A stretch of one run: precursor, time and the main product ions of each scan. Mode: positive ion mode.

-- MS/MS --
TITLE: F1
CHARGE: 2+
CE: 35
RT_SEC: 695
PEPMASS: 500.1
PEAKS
(307.9) 50
(308.5) 2
(324.1) 2
(403.7) 100
(404.4) 2

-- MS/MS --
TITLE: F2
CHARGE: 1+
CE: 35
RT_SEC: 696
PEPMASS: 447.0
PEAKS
(210.0) 3
(250.9) 4
(278.9) 3
(312.9) 15
(314.1) 2
(322.9) 3
(341.0) 10
(356.9) 8
(384.9) 12
(410.9) 8
(428.8) 100
(429.9) 14

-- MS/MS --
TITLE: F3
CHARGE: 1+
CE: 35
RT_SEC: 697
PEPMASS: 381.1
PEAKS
(202.0) 7
(219.1) 93
(220.1) 8
(311.9) 100
(312.9) 13
(313.9) 14
(363.0) 4

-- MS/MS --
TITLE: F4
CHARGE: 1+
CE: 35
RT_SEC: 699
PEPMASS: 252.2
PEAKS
(173.0) 3
(174.2) 4
(175.1) 5
(197.2) 3
(207.0) 100
(208.2) 8
(233.1) 2
(235.1) 4

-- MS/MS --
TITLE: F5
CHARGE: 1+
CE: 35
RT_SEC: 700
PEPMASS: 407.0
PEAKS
(215.0) 100
(388.9) 5

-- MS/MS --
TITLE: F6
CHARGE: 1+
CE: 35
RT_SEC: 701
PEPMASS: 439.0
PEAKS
(305.0) 3
(333.0) 8
(376.9) 4
(394.0) 69
(395.0) 10
(402.9) 10
(419.3) 2
(420.8) 100
(421.9) 11

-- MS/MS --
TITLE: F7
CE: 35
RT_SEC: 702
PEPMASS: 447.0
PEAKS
(210.1) 4
(251.0) 4
(279.0) 2
(313.0) 15
(314.1) 3
(323.0) 4
(340.9) 9
(356.9) 7
(367.0) 2
(385.0) 11
(410.9) 10
(428.8) 100
(429.8) 10

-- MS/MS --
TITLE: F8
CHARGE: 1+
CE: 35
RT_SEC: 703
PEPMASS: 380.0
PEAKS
(202.1) 3
(219.1) 34
(310.1) 17
(311.0) 34
(311.9) 100
(313.0) 13

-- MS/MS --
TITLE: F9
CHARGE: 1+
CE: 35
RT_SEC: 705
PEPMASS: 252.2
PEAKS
(115.2) 2
(117.0) 2
(173.1) 3
(174.3) 3
(175.2) 6
(197.1) 2
(207.0) 100
(208.0) 8
(234.3) 2
(235.1) 3

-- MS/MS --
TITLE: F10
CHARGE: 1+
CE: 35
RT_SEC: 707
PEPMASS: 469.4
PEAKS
(205.2) 8
(235.2) 9
(237.2) 7
(274.1) 10
(276.9) 8
(314.1) 11
(315.0) 9
(363.0) 12
(372.2) 26
(373.3) 12
(374.1) 12
(379.1) 8
(389.0) 7
(408.3) 7
(423.1) 13
(424.9) 8
(426.1) 10
(427.2) 8
(428.0) 9
(432.0) 16
(433.0) 12
(434.0) 34
(434.9) 7
(448.9) 10
(450.0) 47
(450.9) 100
(452.0) 40
(453.0) 44

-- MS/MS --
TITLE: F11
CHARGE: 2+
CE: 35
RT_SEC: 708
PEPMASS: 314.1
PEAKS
(130.1) 100
(131.1) 11
(191.2) 8
(231.1) 7
(240.8) 20
(248.5) 7
(249.6) 79
(250.5) 18
(269.2) 15
(272.0) 10
(272.9) 9
(273.8) 10
(276.6) 12
(277.5) 7
(282.7) 56
(285.3) 10
(297.1) 11
(305.5) 87
(306.3) 31
(369.1) 100
(370.2) 23
(371.2) 10
(409.2) 10
(423.1) 8
(498.1) 83
(499.1) 15
(500.1) 7
(538.1) 9

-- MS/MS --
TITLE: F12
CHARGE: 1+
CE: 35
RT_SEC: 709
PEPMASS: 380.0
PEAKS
(202.1) 4
(219.1) 51
(310.0) 14
(311.0) 38
(312.0) 100
(313.0) 10

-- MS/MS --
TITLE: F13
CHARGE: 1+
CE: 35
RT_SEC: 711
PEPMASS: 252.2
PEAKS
(173.0) 3
(174.1) 3
(174.9) 7
(195.1) 3
(197.2) 3
(206.1) 3
(207.1) 100
(208.1) 13
(210.1) 2
(233.0) 2
(235.1) 3

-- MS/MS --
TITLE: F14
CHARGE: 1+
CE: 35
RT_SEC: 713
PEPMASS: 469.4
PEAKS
(235.3) 100
(237.2) 12
(274.2) 17
(278.1) 12
(297.1) 37
(314.3) 35
(324.8) 11
(340.3) 11
(368.2) 12
(369.4) 12
(373.8) 11
(386.0) 12
(413.1) 12
(421.8) 21
(422.8) 19
(424.0) 32
(426.1) 16
(427.1) 37
(428.0) 44
(428.7) 12
(432.0) 22
(433.1) 17
(434.0) 35
(448.1) 18
(450.0) 51
(450.9) 91
(451.9) 48
(453.0) 37

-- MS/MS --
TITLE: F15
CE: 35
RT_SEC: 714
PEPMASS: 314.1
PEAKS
(130.0) 100
(131.0) 7
(232.7) 4
(240.6) 17
(245.3) 4
(249.7) 91
(250.8) 10
(257.2) 6
(268.1) 5
(269.1) 28
(269.9) 5
(272.0) 10
(273.4) 14
(274.2) 5
(276.6) 11
(277.3) 6
(278.7) 6
(282.7) 63
(283.8) 11
(286.0) 5
(292.8) 4
(295.1) 7
(296.2) 10
(297.1) 10
(304.7) 7
(305.5) 77
(306.2) 23
(306.9) 4

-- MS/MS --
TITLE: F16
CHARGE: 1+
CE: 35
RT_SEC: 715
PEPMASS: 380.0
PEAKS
(202.1) 6
(219.1) 52
(310.0) 22
(311.0) 43
(312.0) 100
(313.1) 11
(363.2) 3

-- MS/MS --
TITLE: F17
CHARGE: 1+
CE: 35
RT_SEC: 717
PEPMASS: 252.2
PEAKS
(117.1) 2
(173.1) 3
(174.3) 3
(175.1) 6
(195.1) 4
(197.2) 3
(207.1) 100
(208.1) 11
(210.9) 3
(234.2) 5
(235.2) 3

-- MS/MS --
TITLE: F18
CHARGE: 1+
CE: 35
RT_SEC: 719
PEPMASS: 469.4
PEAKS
(235.2) 100
(237.2) 11
(245.0) 14
(276.1) 11
(297.1) 12
(307.1) 23
(314.2) 29
(337.1) 12
(364.8) 26
(372.4) 11
(379.9) 22
(388.0) 12
(421.9) 21
(423.0) 19
(424.0) 25
(425.1) 28
(427.1) 27
(428.1) 49
(432.0) 40
(432.8) 13
(434.1) 45
(438.5) 12
(447.9) 16
(449.9) 32
(451.1) 50
(452.0) 64
(453.2) 24
(458.1) 11

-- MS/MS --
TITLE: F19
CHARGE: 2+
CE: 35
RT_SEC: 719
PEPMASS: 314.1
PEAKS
(130.0) 94
(131.2) 6
(240.6) 17
(249.6) 59
(250.4) 23
(267.2) 4
(268.2) 4
(269.2) 12
(271.3) 4
(272.1) 7
(273.4) 9
(276.7) 18
(282.7) 33
(283.6) 5
(296.1) 5
(297.1) 9
(305.6) 98
(306.7) 6
(369.1) 100
(370.2) 18
(371.2) 10
(409.2) 7
(423.1) 5
(498.1) 74
(499.1) 15
(500.2) 5
(538.1) 9
(552.3) 6

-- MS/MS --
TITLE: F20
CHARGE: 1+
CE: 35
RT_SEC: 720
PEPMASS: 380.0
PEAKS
(219.1) 15
(310.0) 21
(311.0) 43
(312.0) 100
(313.0) 12

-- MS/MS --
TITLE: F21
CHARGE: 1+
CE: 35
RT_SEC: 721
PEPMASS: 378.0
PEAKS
(308.0) 5
(309.0) 14
(309.9) 100
(310.9) 12

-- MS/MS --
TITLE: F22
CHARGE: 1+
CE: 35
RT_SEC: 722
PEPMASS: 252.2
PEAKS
(173.0) 3
(174.1) 3
(175.0) 8
(195.1) 2
(207.0) 100
(208.0) 9
(210.0) 3
(211.0) 3
(234.1) 3
(235.1) 4

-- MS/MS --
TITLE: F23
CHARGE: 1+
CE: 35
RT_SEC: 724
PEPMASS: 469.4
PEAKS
(235.2) 100
(236.9) 20
(245.1) 19
(297.1) 16
(314.1) 44
(314.8) 14
(336.3) 26
(337.9) 22
(366.8) 24
(369.1) 14
(372.5) 32
(380.1) 20
(421.8) 22
(423.1) 16
(424.1) 34
(425.2) 17
(427.0) 33
(427.9) 42
(429.0) 27
(431.9) 32
(432.9) 21
(434.1) 29
(439.8) 16
(449.4) 40
(450.1) 46
(450.9) 57
(452.0) 31
(453.1) 17

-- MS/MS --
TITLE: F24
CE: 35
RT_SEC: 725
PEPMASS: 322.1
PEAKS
(158.1) 5
(175.1) 3
(176.1) 14
(193.1) 100
(194.1) 8
(233.1) 5
(249.0) 3
(304.1) 7
(313.5) 3

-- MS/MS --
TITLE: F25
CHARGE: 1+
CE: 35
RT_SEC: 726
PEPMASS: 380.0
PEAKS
(219.1) 9
(309.9) 20
(311.1) 59
(312.0) 100
(313.0) 15

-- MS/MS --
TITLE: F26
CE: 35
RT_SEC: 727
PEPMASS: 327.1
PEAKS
(148.0) 17
(250.9) 9
(268.2) 4
(269.2) 19
(270.2) 3
(282.2) 3
(283.2) 3
(284.2) 3
(285.1) 3
(309.8) 100

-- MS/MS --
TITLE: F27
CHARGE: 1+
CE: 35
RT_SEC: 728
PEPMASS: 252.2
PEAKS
(172.8) 3
(175.0) 6
(195.1) 3
(207.1) 100
(208.2) 10
(210.9) 3

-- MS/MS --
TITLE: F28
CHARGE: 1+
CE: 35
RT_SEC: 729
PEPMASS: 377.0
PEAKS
(308.0) 100
(309.2) 20
(310.0) 82

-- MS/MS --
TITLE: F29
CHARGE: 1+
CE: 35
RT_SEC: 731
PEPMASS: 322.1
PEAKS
(158.0) 6
(175.1) 3
(176.1) 12
(193.0) 100
(194.0) 7
(233.1) 4
(304.1) 6

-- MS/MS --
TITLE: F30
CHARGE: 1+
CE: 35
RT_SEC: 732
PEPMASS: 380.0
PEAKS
(202.0) 2
(219.1) 14
(310.1) 17
(310.9) 37
(311.9) 100
(312.9) 14

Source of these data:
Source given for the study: Lotus japonicus
Instrument: LTQ-FT (Thermo Fisher Scientific)
Sample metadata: organism: Lotus japonicus; tissue: flower; ecotype: B-129
Study: Metabolic profiling of flavonoids in Lotus japonicus
